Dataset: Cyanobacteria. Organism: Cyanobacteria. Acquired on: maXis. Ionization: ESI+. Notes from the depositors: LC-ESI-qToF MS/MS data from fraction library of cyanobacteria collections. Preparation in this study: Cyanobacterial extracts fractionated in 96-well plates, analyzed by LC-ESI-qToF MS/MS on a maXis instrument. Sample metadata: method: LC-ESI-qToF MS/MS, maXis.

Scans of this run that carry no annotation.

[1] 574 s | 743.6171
145.120/0.36|158.962/0.30|173.091/0.30|200.949/0.44|226.947/1.00|227.201/0.26|240.227/0.26|241.781/0.33|243.945/0.29|260.148/0.26|289.976/0.26|294.941/0.30|295.232/0.28|312.864/0.34|333.951/0.26|335.170/0.28|361.230/0.28|381.150/0.32|385.253/0.28|388.238/0.33|401.939/0.31|468.924/0.28|469.303/0.57|469.946/0.28|472.148/0.31|495.397/0.25|522.595/0.26|548.748/0.26|608.865/0.27|641.942/0.29|682.792/0.26|696.804/0.26|724.104/0.26|729.528/0.27|739.673/0.36|741.480/0.37

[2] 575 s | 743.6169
132.961/0.38|145.124/0.60|146.126/0.61|155.105/0.34|161.128/0.30|199.039/0.33|217.178/0.30|218.241/0.33|226.959/0.38|229.194/0.30|289.227/0.49|291.244/0.32|335.079/0.41|336.921/0.28|365.227/0.30|434.343/0.47|449.277/0.34|507.361/0.30|511.786/0.28|540.882/0.35|544.899/0.30|580.224/0.33|592.323/0.31|596.344/0.30|608.887/0.59|610.934/0.33|628.754/0.42|677.032/0.36|678.296/0.33|722.587/0.30|739.599/0.43|740.528/0.36|740.620/0.30|741.485/0.40|741.519/1.00|742.040/0.33

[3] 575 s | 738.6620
145.121/1.00|145.148/0.14|146.124/0.26|158.966/0.12|217.179/0.22|262.873/0.10|263.109/0.11|265.965/0.11|272.116/0.11|289.238/0.35|290.242/0.22|292.288/0.11|308.151/0.13|361.294/0.20|374.300/0.13|407.246/0.14|430.912/0.15|433.347/0.25|434.369/0.12|442.055/0.17|467.877/0.11|469.925/0.16|473.100/0.11|479.219/0.11|499.138/0.11|505.415/0.12|578.466/0.11|607.491/0.11|649.538/0.11|665.529/0.12|681.451/0.12|694.169/0.13|721.579/0.42|722.585/0.14|734.535/0.11|735.522/0.11

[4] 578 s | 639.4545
93.074/0.08|206.157/0.07|279.253/0.09|284.253/0.07|316.224/0.07|335.877/0.08|357.751/0.07|407.222/0.11|421.243/0.08|422.248/0.07|441.331/0.07|489.224/0.12|491.238/0.07|499.211/0.11|507.233/0.08|513.236/0.09|516.261/0.07|523.212/0.08|533.246/0.07|533.379/0.07|545.252/0.46|546.253/0.24|547.262/0.18|550.254/0.09|559.273/0.23|561.261/0.07|564.266/0.13|565.275/0.15|573.247/0.14|574.257/0.16|587.274/0.07|588.268/0.19|592.322/0.07|619.284/0.07|620.291/0.14|637.301/1.00

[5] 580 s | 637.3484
158.966/0.18|226.951/0.29|239.154/0.09|422.235/0.11|430.914/0.13|459.217/0.27|460.224/0.13|463.203/0.11|474.226/0.10|475.211/0.09|477.239/0.11|485.236/0.11|485.797/0.09|486.206/0.21|487.236/0.11|503.232/0.11|507.260/0.09|513.218/0.09|517.262/0.15|532.251/0.09|535.282/0.43|536.280/0.11|545.254/1.00|546.257/0.60|547.261/0.21|559.266/0.42|560.275/0.10|564.272/0.11|565.283/0.14|566.287/0.24|573.247/0.34|574.251/0.16|587.272/0.17|619.294/0.64|620.293/0.46|634.451/0.09

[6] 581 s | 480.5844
242.285/0.92|244.259/0.98|308.885/0.86|349.183/0.84|444.409/0.78|455.481/0.84|477.152/0.66|477.410/0.56|478.486/1.00

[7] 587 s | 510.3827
133.083/0.09|134.999/0.08|144.074/0.09|209.119/0.08|210.110/0.10|223.143/0.08|226.957/0.08|232.131/0.12|238.921/0.10|245.103/0.09|250.900/0.08|271.155/0.07|286.313/0.07|293.208/0.21|306.897/0.09|313.223/0.07|354.318/0.08|355.076/0.08|373.222/0.09|389.799/0.08|429.307/0.07|441.301/0.14|442.896/0.10|467.352/0.11|469.350/0.07|473.099/0.07|499.861/0.14|500.350/0.09|507.328/0.29|507.794/0.13|507.868/0.14|508.336/0.12|508.543/0.53|508.580/1.00|508.863/0.11

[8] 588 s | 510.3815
95.084/0.08|116.050/0.08|133.087/0.12|144.077/0.08|158.958/0.08|172.111/0.07|226.948/0.10|258.291/0.09|265.185/0.07|283.147/0.10|326.131/0.07|336.760/0.11|373.714/0.13|466.165/0.09|468.381/0.09|470.373/0.07|471.798/0.08|473.107/0.08|476.313/0.10|481.272/0.07|488.384/0.07|499.355/0.15|500.357/0.09|507.301/0.18|507.323/0.15|507.374/0.08|507.807/0.17|507.840/0.08|507.850/0.07|508.326/0.19|508.578/1.00

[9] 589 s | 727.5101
108.951/0.67|195.103/0.44|200.952/0.41|226.951/1.00|252.897/0.40|253.869/0.53|354.057/0.61|366.895/0.60|373.180/0.58|388.849/0.49|424.891/0.45|442.874/0.42|446.770/0.51|453.886/0.40|509.178/0.48|522.602/0.58|570.914/0.47|573.341/0.75|584.868/0.40|590.445/0.45|602.376/0.40|661.377/0.44|682.043/0.47|685.446/0.50|722.947/0.47|725.430/0.38

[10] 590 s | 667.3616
226.952/0.19|311.287/0.18|407.220/0.22|421.237/0.29|422.245/0.30|423.250/0.18|449.230/0.21|451.276/0.21|465.229/0.67|466.228/0.41|475.247/0.21|492.224/0.25|493.257/0.16|498.904/0.22|503.250/0.35|504.245/0.27|505.253/0.62|521.304/0.21|522.292/0.28|549.288/0.60|550.291/0.33|551.281/0.34|552.275/0.26|564.173/0.22|565.291/0.18|566.287/1.00|567.296/0.38|575.264/0.38|576.273/0.22|577.291/0.17|593.272/0.62|594.284/0.32|623.312/0.17|649.303/0.31|650.309/0.31|665.489/0.16

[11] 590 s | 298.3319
140.846/0.83|155.066/0.93|177.109/0.72|188.978/0.76|223.211/0.80|228.117/0.78|251.948/1.00|275.706/0.80

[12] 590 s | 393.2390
112.089/0.73|120.985/0.66|139.146/0.71|149.020/0.66|151.143/0.73|257.075/0.56|324.274/0.65|325.161/0.68|350.266/0.65|367.208/0.76|391.151/0.61|391.207/1.00|391.267/0.56

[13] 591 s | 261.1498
197.121/0.38|216.900/0.57|259.115/1.00|259.211/0.47

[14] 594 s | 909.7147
132.988/0.35|143.087/0.28|210.919/0.32|221.937/0.34|223.152/0.36|226.952/1.00|233.185/0.28|295.949/0.31|296.985/0.37|298.815/0.29|327.149/0.29|362.928/0.35|430.913/0.34|446.282/0.32|465.220/0.46|481.565/0.31|495.202/0.35|505.484/0.29|509.273/0.35|513.209/0.32|521.256/0.38|523.612/0.35|551.291/0.29|555.119/0.29|578.274/0.36|597.355/0.35|634.875/0.52|639.473/0.31|640.288/0.35|690.132/0.34|702.852/0.52|722.492/0.30|745.344/0.33|771.867/0.35|847.092/0.38|906.636/0.45

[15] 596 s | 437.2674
116.946/0.31|133.089/0.34|142.120/0.33|185.160/0.45|212.926/0.31|215.186/0.32|216.920/0.32|230.978/0.40|243.122/0.35|243.945/0.31|252.008/0.41|281.916/0.32|300.969/0.33|321.882/0.50|324.032/0.37|369.195/0.23|371.164/0.24|394.963/0.37|417.209/0.30|419.422/0.29|434.292/1.00|434.365/0.35|435.228/0.27|435.292/0.67

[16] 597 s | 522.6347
133.089/0.28|155.145/0.42|199.165/0.41|223.065/0.24|225.073/0.27|235.112/0.23|252.883/0.25|261.133/0.25|270.312/1.00|281.161/0.32|302.711/0.22|315.063/0.32|330.877/0.30|364.048/0.22|381.203/0.33|381.288/0.29|384.033/0.27|388.857/0.28|455.188/0.23|455.319/0.31|457.258/0.30|465.241/0.24|470.074/0.32|479.326/0.41|488.335/0.27|504.312/0.23|510.246/0.22|519.263/0.22|519.305/0.27|519.348/0.28|520.392/0.33|520.510/0.25|520.581/0.48

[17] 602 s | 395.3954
91.056/0.10|93.070/0.11|105.067/0.09|107.083/0.10|123.115/0.10|128.062/0.11|133.098/0.18|143.085/0.15|145.101/0.42|147.119/0.09|148.146/0.14|159.116/0.17|161.133/0.09|163.150/0.09|171.114/0.20|174.145/0.10|185.067/0.10|185.130/0.12|189.171/0.10|200.155/0.10|203.185/0.09|221.238/0.09|227.176/0.09|241.191/0.13|249.188/0.10|255.221/0.14|275.269/0.19|289.296/0.09|301.286/0.10|311.278/0.09|312.297/0.09|329.189/0.09|358.134/0.10|392.720/0.09|393.210/1.00|393.297/0.45

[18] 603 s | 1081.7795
226.950/0.48|266.100/0.23|349.243/0.39|409.182/0.29|456.268/0.26|463.339/0.23|467.192/0.29|569.296/0.35|597.478/0.25|623.344/0.24|653.391/0.56|667.331/0.27|693.384/0.45|695.326/0.48|695.379/0.30|723.421/0.35|751.422/0.28|765.450/0.28|779.423/0.27|780.427/0.25|793.428/0.27|808.490/0.28|819.492/0.28|820.493/0.25|821.511/0.24|822.516/0.29|837.494/0.24|881.518/0.37|905.523/0.31|906.548/0.27|961.578/0.24|962.585/0.27|979.592/1.00|981.624/0.45|1007.627/0.40|1008.615/0.24

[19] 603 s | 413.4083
107.086/0.11|119.084/0.16|141.071/0.10|145.111/0.16|147.118/0.17|157.100/0.10|159.117/0.27|163.115/0.12|171.119/0.10|173.134/0.18|179.144/0.16|185.133/0.10|187.153/0.11|189.014/0.16|199.145/0.13|201.171/0.15|213.163/0.11|215.183/0.10|217.170/0.12|227.177/0.11|235.240/0.10|236.240/0.16|241.190/0.14|247.246/0.13|259.216/0.11|273.240/0.10|301.140/0.27|301.902/0.14|353.312/0.12|395.366/1.00|396.370/0.21|397.371/0.20|404.072/0.10|410.469/0.11|411.362/0.24|411.507/0.12

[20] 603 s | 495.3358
99.046/0.27|146.069/0.22|158.962/0.19|204.913/0.18|226.952/1.00|253.030/0.23|259.067/0.21|285.033/0.16|288.926/0.19|294.939/0.36|327.149/0.22|355.208/0.17|360.320/0.16|363.936/0.19|395.229/0.18|430.922/0.17|443.458/0.18|453.373/0.13|455.142/0.21|471.293/0.18|475.324/0.17|492.441/0.20|492.560/0.16|493.276/0.41|493.354/0.16|493.555/0.15

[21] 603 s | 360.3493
132.965/0.61|144.082/0.58|149.025/0.53|156.985/0.47|158.964/0.57|226.954/1.00|237.134/0.57|258.837/0.48|341.183/0.47|341.308/0.48|343.230/0.56|345.105/0.45

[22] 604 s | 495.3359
78.039/0.29|158.964/0.19|159.966/0.16|172.129/0.22|217.076/0.18|221.008/0.21|226.829/0.22|226.952/1.00|239.155/0.21|241.159/0.23|273.058/0.19|307.135/0.17|337.078/0.16|343.226/0.16|360.326/0.48|361.196/0.19|361.330/0.37|362.929/0.17|383.324/0.19|410.171/0.16|430.909/0.20|435.810/0.16|438.244/0.16|443.324/0.20|453.789/0.21|455.121/0.20|456.313/0.17|463.274/0.22|478.304/0.21|485.433/0.18|492.309/0.16|493.230/0.30|493.303/0.28|493.433/0.17|493.557/0.18

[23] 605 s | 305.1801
150.120/0.77|189.085/0.75|257.037/1.00|303.134/0.93|303.186/0.91

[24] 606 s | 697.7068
138.134/0.06|158.968/0.05|173.130/0.06|222.154/0.05|226.953/0.14|307.868/0.06|311.292/0.22|312.301/0.05|335.221/0.06|342.971/0.07|348.184/0.06|356.968/0.05|360.324/1.00|361.233/0.05|361.324/0.35|362.334/0.07|362.365/0.06|363.324/0.06|414.272/0.05|422.879/0.06|423.083/0.06|430.908/0.15|441.323/0.06|484.272/0.06|493.176/0.05|498.893/0.06|562.444/0.11|589.463/0.06|591.436/0.05|593.480/0.05|628.779/0.05|665.426/0.07|680.531/0.06|694.533/0.06|695.484/0.06|695.585/0.06

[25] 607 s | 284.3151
95.084/0.88|147.958/0.81|180.056/0.90|184.165/0.85|186.995/1.00|192.869/0.94|237.931/0.85|266.278/0.79|267.289/0.79

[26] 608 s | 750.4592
175.063/0.05|226.959/0.05|251.124/0.04|252.922/0.04|294.879/0.04|315.149/0.06|338.351/0.06|341.124/0.04|388.853/0.04|397.154/0.05|413.267/0.05|415.277/0.04|422.883/0.04|426.373/0.04|429.382/0.05|439.277/0.04|446.855/0.05|459.935/0.05|521.225/0.05|524.829/0.04|613.346/0.07|639.297/0.06|653.333/0.05|655.352/0.04|686.452/0.05|693.348/0.08|696.373/0.04|709.378/1.00|710.384/0.25|711.372/0.37|712.386/0.14|730.420/0.04|746.850/0.06|747.416/0.04|747.512/0.04|747.884/0.05

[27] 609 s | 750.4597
109.887/0.09|129.992/0.08|145.103/0.08|158.969/0.09|176.136/0.10|189.126/0.08|208.999/0.09|248.219/0.09|252.878/0.07|257.146/0.10|264.221/0.08|317.049/0.08|319.225/0.08|326.024/0.09|335.251/0.07|337.225/0.11|345.190/0.08|413.279/0.09|420.889/0.07|424.272/0.07|431.124/0.07|455.227/0.08|534.825/0.08|556.828/0.08|621.412/0.07|652.391/0.08|653.320/0.07|694.868/0.07|709.378/1.00|710.383/0.63|711.378/0.70|712.388/0.35|713.358/0.07|713.415/0.09|714.205/0.07|735.388/0.07

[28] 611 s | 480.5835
158.958/0.66|163.120/0.84|187.932/0.83|210.116/0.62|226.950/0.94|242.286/0.80|254.148/0.86|258.936/0.89|270.327/0.70|271.313/0.73|342.272/0.66|343.005/0.70|345.024/0.94|391.160/0.66|404.917/0.73|407.355/0.62|413.265/0.84|414.228/0.67|435.395/0.70|441.284/0.83|444.813/0.67|445.821/0.67|447.330/0.73|449.218/0.70|450.248/0.86|457.093/0.61|465.431/0.69|477.336/0.98|478.165/0.69|478.266/0.67|478.317/0.66|478.784/1.00

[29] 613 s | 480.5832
207.024/0.66|228.267/1.00|242.285/0.61|256.271/0.67|256.297/0.49|258.890/0.75|269.026/0.69|276.142/0.77|277.254/0.67|291.818/0.89|325.897/0.59|411.227/0.75|413.272/0.62|437.360/0.89|441.294/0.80|442.297/0.72|445.408/0.57|446.337/0.62|477.342/0.57

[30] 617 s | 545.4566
142.980/0.38|156.071/0.43|159.117/0.35|169.008/0.36|186.895/0.41|226.950/0.37|256.961/0.36|258.184/0.34|270.976/0.36|284.264/0.38|291.123/0.37|292.939/0.36|292.983/0.51|294.153/0.41|309.141/0.36|315.185/0.48|359.871/0.33|376.105/0.63|382.313/0.37|394.372/0.51|400.310/0.38|405.976/0.34|413.270/0.48|436.763/0.36|442.291/0.36|477.262/0.47|478.240/0.39|479.251/0.36|481.263/0.40|482.279/0.33|499.500/0.34|500.942/0.40|511.351/0.46|542.302/0.43|543.259/0.64|543.395/1.00

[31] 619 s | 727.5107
145.101/0.95|149.132/0.66|158.963/0.69|205.079/0.67|252.878/0.88|311.188/0.61|320.888/0.79|321.858/0.82|355.189/0.70|369.194/0.61|378.830/0.79|397.158/0.62|407.826/0.85|450.852/0.66|454.175/0.62|483.778/0.70|520.340/0.59|522.831/0.66|525.117/0.66|549.579/0.84|552.966/0.70|579.789/0.70|589.496/0.97|591.496/0.97|594.927/0.82|645.922/0.62|656.775/0.67|660.335/0.70|661.791/0.85|662.449/0.61|675.491/0.84|705.516/0.82|713.605/0.61|723.539/0.69|725.246/0.62|725.534/1.00

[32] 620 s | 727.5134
150.123/0.43|180.139/0.42|216.927/0.31|225.056/0.31|242.961/0.29|243.936/0.31|255.871/0.35|262.174/0.31|265.961/0.28|267.951/0.29|285.150/0.29|288.927/0.30|300.959/0.35|311.925/0.29|320.874/0.36|371.139/0.35|376.240/0.33|382.204/0.35|391.192/0.28|429.304/0.35|442.864/0.31|491.345/0.31|511.373/0.39|512.399/0.39|589.484/1.00|590.523/0.35|591.509/0.46|594.719/0.29|685.441/0.43|704.459/0.31|707.462/0.28|724.474/0.30|724.512/0.28|725.465/0.28|725.521/0.32|725.594/0.40

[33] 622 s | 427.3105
93.069/0.23|121.064/0.27|123.116/0.26|145.101/0.26|158.965/0.23|175.105/0.29|187.151/0.27|191.179/0.23|215.052/0.24|226.951/0.91|240.187/0.23|245.188/0.24|258.034/0.28|271.202/0.30|286.193/0.25|291.911/0.26|292.915/0.23|294.936/0.29|311.285/0.29|367.240/0.24|377.264/0.25|384.343/0.35|387.016/0.24|387.329/0.25|403.226/0.24|424.267/0.37|424.480/0.17|425.241/0.27|425.296/0.16|425.351/0.25|425.497/1.00

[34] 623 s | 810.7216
106.073/0.25|145.124/1.00|146.130/0.35|149.096/0.23|217.178/0.98|219.189/0.30|226.952/0.52|227.952/0.21|271.019/0.25|289.238/0.95|290.238/0.37|300.029/0.23|312.302/0.24|317.930/0.23|318.878/0.28|361.292/0.86|362.295/0.24|423.323/0.31|427.275/0.22|427.925/0.22|434.881/0.22|468.387/0.24|471.398/0.22|490.869/0.23|498.896/0.26|498.940/0.31|544.311/0.23|572.139/0.25|577.464/0.41|625.532/0.25|649.514/0.22|722.576/0.22|793.653/0.40|794.627/0.33|795.658/0.23|807.579/0.22

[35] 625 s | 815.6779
122.098/0.48|145.125/0.48|158.971/0.45|184.881/0.50|243.216/0.46|245.110/0.48|247.202/0.62|255.133/0.66|270.976/0.45|289.244/1.00|290.239/0.69|307.150/0.48|315.153/0.46|343.913/0.55|361.299/0.57|378.823/0.46|401.944/0.46|433.359/0.80|434.357/0.56|450.992/0.65|471.929/0.50|530.462/0.44|533.459/0.60|543.387/0.58|562.459/0.46|563.352/0.49|579.491/0.45|608.802/0.55|609.883/0.49|610.910/0.48|683.167/0.56|709.401/0.50|752.530/0.45|812.657/0.52|813.558/0.57|813.611/0.56

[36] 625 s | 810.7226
107.966/0.18|133.087/0.24|145.122/1.00|147.125/0.21|158.965/0.29|200.956/0.19|217.180/0.80|218.190/0.24|226.949/0.86|241.061/0.18|249.151/0.22|289.240/0.96|290.243/0.29|300.904/0.18|341.165/0.23|361.291/0.22|362.295/0.28|418.040/0.24|433.355/0.69|434.361/0.33|452.332/0.20|469.925/0.36|505.415/0.81|537.239/0.20|566.909/0.19|577.470/0.38|578.474/0.22|593.288/0.20|649.523/0.25|650.523/0.19|670.880/0.18|740.530/0.18|782.448/0.19|787.415/0.19|793.639/0.46|794.650/0.34

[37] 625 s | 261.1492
173.086/0.48|213.892/0.39|244.885/0.33|259.082/1.00|259.105/0.46|259.276/0.36

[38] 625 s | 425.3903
184.081/0.49|221.926/0.36|235.250/0.46|241.930/0.37|259.138/0.36|270.318/0.35|287.143/0.39|308.190/0.37|357.153/0.33|367.218/0.34|385.234/0.36|423.221/1.00

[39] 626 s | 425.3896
110.088/0.49|128.953/0.55|133.083/0.43|144.101/0.53|149.023/0.43|218.916/0.52|226.950/0.52|272.971/0.45|288.917/0.52|291.232/0.52|319.108/0.51|337.127/0.43|359.142/0.53|402.487/0.52|409.375/0.53|423.231/1.00|423.335/0.53

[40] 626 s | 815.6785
145.115/0.42|155.054/0.35|158.959/0.34|181.048/0.33|200.949/0.64|209.036/0.34|217.175/0.36|217.214/0.46|226.953/1.00|240.916/0.53|242.928/0.39|243.938/0.32|270.983/0.34|325.030/0.39|336.931/0.68|339.048/0.36|362.923/0.36|388.843/0.33|403.282/0.35|405.923/0.37|415.283/0.33|446.868/0.35|455.271/0.36|466.390/0.45|505.097/0.38|533.390/0.40|543.412/0.36|586.816/0.35|589.726/0.33|609.407/0.39|643.537/0.40|680.378/0.34|767.728/0.34|768.285/0.35|798.725/0.35|813.159/0.37
